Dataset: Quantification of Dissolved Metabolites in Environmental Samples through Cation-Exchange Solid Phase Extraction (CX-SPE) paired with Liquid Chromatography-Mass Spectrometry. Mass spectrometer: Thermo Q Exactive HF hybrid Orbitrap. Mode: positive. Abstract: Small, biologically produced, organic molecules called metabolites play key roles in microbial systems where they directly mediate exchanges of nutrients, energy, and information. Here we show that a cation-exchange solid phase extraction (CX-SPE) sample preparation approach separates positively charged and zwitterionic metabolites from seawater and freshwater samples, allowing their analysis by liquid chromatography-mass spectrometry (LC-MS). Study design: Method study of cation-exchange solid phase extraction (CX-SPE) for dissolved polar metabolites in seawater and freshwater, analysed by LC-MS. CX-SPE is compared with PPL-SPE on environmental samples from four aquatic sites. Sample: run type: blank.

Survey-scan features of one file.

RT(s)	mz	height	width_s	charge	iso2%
1122	141.139	2.1e4	208	-	-
1123	105.045	3.8e4	9	-	-
1126	506.852	1.6e4	50	-	-
1138	316.971	5.8e4	12	-	-
1139	338.952	2.7e4	15	-	-
1147	105.045	3.7e4	51	-	-
1158	143.154	2.5e4	326	-	-
1159	252.026	2.9e4	367	-	-
1162	236.998	1.7e4	272	-	-
1175	312.937	2.7e4	12	-	-
1176	290.955	3.8e4	12	-	-
1183	120.056	3.5e4	17	-	-
1184	112.062	4.7e4	11	-	-
1185	175.119	3.4e4	43	-	-
1185	108.045	1.6e4	22	-	-
1188	500.928	3.8e4	16	-	-
1188	105.045	3.3e4	14	-	-
1188	212.075	3.2e4	10	-	-
1188	576.913	2.6e4	18	-	-
1188	587.159	1.7e4	15	-	-
1189	456.964	1.2e5	17	1	-
1189	478.946	9.4e4	17	1	-
1189	497.991	4.2e4	16	-	-
1190	529.106	2.9e4	17	-	-
1192	285.229	2.0e4	486	-	-
1192	646.910	1.7e4	14	-	-
1203	123.041	2.6e4	367	-	-
1205	212.033	7.1e4	378	-	-
1205	166.975	3.9e4	375	-	-
1209	294.874	2.0e4	99	-	-
1219	80.949	5.2e4	374	-	-
1225	308.886	1.6e4	94	-	-
1226	97.051	1.8e4	21	-	-
1227	226.905	4.6e4	206	-	-
1227	112.062	4.2e4	16	-	-
1227	362.023	3.8e4	215	-	-
1227	218.937	2.8e4	374	-	-
1227	107.061	1.7e4	53	-	-
1227	108.045	1.6e4	25	-	-
1231	446.847	2.2e4	99	-	-
